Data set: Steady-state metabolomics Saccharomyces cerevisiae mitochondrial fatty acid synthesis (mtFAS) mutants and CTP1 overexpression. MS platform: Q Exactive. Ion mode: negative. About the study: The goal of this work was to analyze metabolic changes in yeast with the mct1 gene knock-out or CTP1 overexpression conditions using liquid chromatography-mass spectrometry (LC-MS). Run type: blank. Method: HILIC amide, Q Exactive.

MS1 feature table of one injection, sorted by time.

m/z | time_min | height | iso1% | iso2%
177.078 | 9.77 | 1.1e6 | - | -
172.063 | 9.77 | 1.1e6 | - | -
198.079 | 9.77 | 1.1e6 | 14 | 11
97.041 | 9.77 | 1.1e6 | - | -
138.068 | 9.77 | 1.1e6 | - | -
137.036 | 9.77 | 1.1e6 | - | -
149.047 | 9.77 | 1.1e6 | - | -
183.068 | 9.77 | 1.0e6 | - | -
164.047 | 9.77 | 1.0e6 | - | -
81.046 | 9.77 | 9.8e5 | - | -
108.057 | 9.77 | 9.7e5 | - | -
185.083 | 9.77 | 9.7e5 | - | -
99.020 | 9.77 | 9.6e5 | - | -
96.057 | 9.77 | 9.4e5 | - | -
79.030 | 9.77 | 9.2e5 | - | -
134.073 | 9.77 | 8.8e5 | - | -
115.030 | 9.77 | 8.7e5 | - | -
139.052 | 9.77 | 8.7e5 | - | -
116.026 | 9.78 | 2.1e6 | 8 | -
133.041 | 9.78 | 1.5e6 | - | -
142.041 | 9.78 | 9.0e5 | - | -
118.041 | 9.81 | 2.1e6 | - | -
136.892 | 9.81 | 2.0e6 | - | -
150.068 | 9.81 | 1.4e6 | 7 | -
123.057 | 9.81 | 1.3e6 | - | -
194.906 | 9.81 | 1.2e6 | - | -
82.030 | 9.81 | 1.2e6 | - | -
93.010 | 9.81 | 3.0e6 | - | -
120.057 | 9.81 | 3.0e6 | - | -
148.052 | 9.81 | 2.5e6 | 9 | -
145.052 | 9.81 | 2.5e6 | - | -
90.010 | 9.81 | 2.4e6 | - | -
131.037 | 9.81 | 2.2e6 | - | -
171.068 | 9.81 | 2.1e6 | - | -
157.052 | 9.81 | 2.1e6 | - | -
105.046 | 9.81 | 2.1e6 | - | -
159.068 | 9.81 | 1.6e6 | - | -
116.026 | 9.81 | 1.6e6 | 8 | -
133.052 | 9.81 | 1.5e6 | 5 | -
144.057 | 9.81 | 1.4e6 | 10 | -
121.052 | 9.81 | 1.3e6 | - | -
89.015 | 9.81 | 1.3e6 | - | -
120.021 | 9.81 | 1.2e6 | - | -
119.025 | 9.81 | 1.1e6 | - | -
133.041 | 9.81 | 1.1e6 | - | -
162.068 | 9.81 | 1.1e6 | - | -
187.063 | 9.81 | 1.1e6 | - | -
147.068 | 9.81 | 1.0e6 | 7 | -
173.047 | 9.81 | 1.0e6 | - | -
160.052 | 9.81 | 1.0e6 | - | -
130.041 | 9.83 | 4.0e6 | - | -
146.073 | 9.83 | 9.9e5 | - | -
156.057 | 9.83 | 9.0e5 | - | -
194.906 | 9.85 | 1.3e6 | - | -
120.057 | 9.86 | 4.3e6 | 6 | 2
148.052 | 9.86 | 3.5e6 | - | -
105.046 | 9.86 | 3.5e6 | 6 | 60
131.037 | 9.86 | 3.5e6 | - | -
93.010 | 9.86 | 3.3e6 | - | -
171.068 | 9.86 | 3.3e6 | - | -
157.052 | 9.86 | 3.2e6 | - | -
159.068 | 9.86 | 2.5e6 | 8 | -
116.026 | 9.86 | 2.3e6 | 8 | -
144.057 | 9.86 | 2.2e6 | - | -
163.063 | 9.86 | 2.2e6 | - | -
121.052 | 9.86 | 2.1e6 | 5 | -
133.052 | 9.86 | 2.1e6 | - | -
147.068 | 9.86 | 1.7e6 | - | -
160.052 | 9.86 | 1.6e6 | - | -
162.068 | 9.86 | 1.6e6 | - | -
146.073 | 9.86 | 1.6e6 | - | -
89.015 | 9.86 | 1.6e6 | - | -
133.041 | 9.86 | 1.4e6 | - | -
187.063 | 9.86 | 1.3e6 | - | -
189.078 | 9.86 | 1.3e6 | 10 | -
156.057 | 9.86 | 1.3e6 | - | -
173.083 | 9.86 | 1.2e6 | - | -
186.079 | 9.86 | 1.2e6 | 10 | 24
198.079 | 9.86 | 1.1e6 | - | -
183.068 | 9.86 | 1.1e6 | - | -
142.041 | 9.86 | 1.0e6 | - | -
177.078 | 9.86 | 1.0e6 | - | -
115.031 | 9.86 | 9.1e5 | - | -
185.083 | 9.86 | 8.9e5 | - | -
174.067 | 9.86 | 8.7e5 | - | -
145.052 | 9.86 | 4.2e6 | 7 | 11
134.036 | 9.86 | 4.0e6 | - | -
107.037 | 9.86 | 4.0e6 | - | -
124.052 | 9.86 | 3.7e6 | - | -
118.041 | 9.86 | 3.7e6 | - | -
122.036 | 9.86 | 3.2e6 | 5 | -
136.052 | 9.86 | 2.8e6 | 7 | -
92.026 | 9.86 | 2.8e6 | - | -
107.025 | 9.86 | 2.4e6 | 6 | -
150.068 | 9.86 | 2.4e6 | - | -
123.057 | 9.86 | 2.2e6 | - | -
95.025 | 9.86 | 2.0e6 | - | -
121.041 | 9.86 | 2.0e6 | - | -
120.021 | 9.86 | 1.9e6 | - | -
82.030 | 9.86 | 1.9e6 | - | -
98.025 | 9.86 | 1.5e6 | - | -
108.021 | 9.86 | 1.4e6 | - | -
110.036 | 9.86 | 1.4e6 | - | -
161.047 | 9.86 | 1.3e6 | - | -
99.020 | 9.86 | 1.2e6 | - | -
111.020 | 9.86 | 1.2e6 | - | -
137.036 | 9.86 | 1.2e6 | - | -
147.032 | 9.86 | 1.1e6 | - | -
124.015 | 9.86 | 1.0e6 | - | -
97.041 | 9.86 | 1.0e6 | - | -
138.068 | 9.86 | 9.7e5 | - | -
135.057 | 9.86 | 9.5e5 | - | -
96.057 | 9.86 | 9.3e5 | - | -
108.057 | 9.86 | 8.9e5 | - | -
85.004 | 9.89 | 2.8e6 | - | -
194.906 | 9.89 | 1.7e6 | - | -
136.892 | 9.89 | 2.7e6 | - | -
135.895 | 9.89 | 9.9e5 | - | -
110.036 | 9.89 | 9.7e5 | - | -
83.025 | 9.89 | 3.8e6 | - | -
111.020 | 9.89 | 1.0e6 | - | -
146.966 | 9.90 | 1.1e6 | - | -
95.917 | 9.92 | 8.6e5 | - | -
148.052 | 9.95 | 3.7e6 | 8 | -
134.036 | 9.95 | 3.6e6 | 9 | -
145.052 | 9.95 | 3.6e6 | 8 | 13
93.010 | 9.95 | 3.5e6 | - | -
107.037 | 9.95 | 3.4e6 | 4 | -
118.041 | 9.95 | 3.4e6 | 8 | -
131.037 | 9.95 | 3.3e6 | 9 | 4
171.068 | 9.95 | 3.3e6 | 11 | -
105.046 | 9.95 | 3.2e6 | 8 | 87
90.010 | 9.95 | 3.0e6 | - | -
157.052 | 9.95 | 3.0e6 | 11 | 5
136.052 | 9.95 | 2.8e6 | 6 | -
159.068 | 9.95 | 2.5e6 | 10 | 4
144.057 | 9.95 | 2.3e6 | - | -
116.026 | 9.95 | 2.2e6 | - | -
163.063 | 9.95 | 2.2e6 | 8 | 10
123.057 | 9.95 | 2.1e6 | 6 | -
133.052 | 9.95 | 2.1e6 | 8 | -
150.068 | 9.95 | 2.1e6 | 7 | -
121.052 | 9.95 | 2.0e6 | - | -
121.041 | 9.95 | 2.0e6 | 8 | 9
119.025 | 9.95 | 1.8e6 | 7 | 28
147.068 | 9.95 | 1.8e6 | 6 | 14
175.063 | 9.95 | 1.7e6 | 10 | 11
146.036 | 9.95 | 1.6e6 | - | -
89.015 | 9.95 | 1.6e6 | - | -
160.052 | 9.95 | 1.6e6 | 9 | -
120.021 | 9.95 | 1.6e6 | - | -
162.068 | 9.95 | 1.5e6 | - | -
146.073 | 9.95 | 1.5e6 | 8 | 8
187.063 | 9.95 | 1.4e6 | 10 | -
133.041 | 9.95 | 1.4e6 | 10 | 22
101.000 | 9.95 | 1.3e6 | - | -
173.047 | 9.95 | 1.2e6 | - | -
173.083 | 9.95 | 1.2e6 | 12 | -
186.079 | 9.95 | 1.2e6 | 12 | 23
161.047 | 9.95 | 1.2e6 | - | -
156.057 | 9.95 | 1.2e6 | - | -
189.078 | 9.95 | 1.1e6 | - | -
124.015 | 9.95 | 1.1e6 | - | -
172.063 | 9.95 | 1.1e6 | - | -
183.068 | 9.95 | 1.1e6 | 14 | -
142.041 | 9.95 | 1.1e6 | 12 | -
149.047 | 9.95 | 1.0e6 | - | -
81.046 | 9.95 | 1.0e6 | - | -
177.078 | 9.95 | 1.0e6 | 11 | -
198.079 | 9.95 | 9.7e5 | 14 | -
185.083 | 9.95 | 9.2e5 | 15 | 16
147.032 | 9.95 | 8.9e5 | - | -
115.031 | 9.95 | 8.7e5 | - | -
150.031 | 9.95 | 8.7e5 | - | -
138.068 | 9.95 | 8.6e5 | - | -
124.052 | 9.95 | 3.6e6 | - | -
122.036 | 9.95 | 3.3e6 | 5 | 8
92.026 | 9.95 | 3.1e6 | - | -
107.025 | 9.95 | 2.4e6 | 5 | -
95.025 | 9.95 | 2.0e6 | - | -
82.030 | 9.95 | 2.0e6 | - | -
110.036 | 9.95 | 1.6e6 | - | -
108.021 | 9.95 | 1.3e6 | - | -
125.036 | 9.95 | 1.2e6 | - | -
82.041 | 9.95 | 1.2e6 | - | -
75.009 | 9.95 | 1.2e6 | - | -
164.047 | 9.95 | 1.1e6 | 8 | -
97.041 | 9.95 | 1.1e6 | - | -
99.020 | 9.95 | 1.1e6 | - | -
79.030 | 9.95 | 9.7e5 | - | -
96.057 | 9.95 | 9.4e5 | - | -
123.020 | 9.96 | 1.1e6 | - | -
94.005 | 9.96 | 9.1e5 | - | -
98.025 | 9.97 | 1.7e6 | - | -
137.036 | 9.97 | 1.2e6 | - | -
111.020 | 9.97 | 1.1e6 | - | -
82.030 | 9.97 | 1.1e6 | - | -
96.009 | 9.97 | 9.1e5 | - | -
146.966 | 9.98 | 1.3e6 | - | -
91.030 | 10.00 | 3.4e6 | - | -
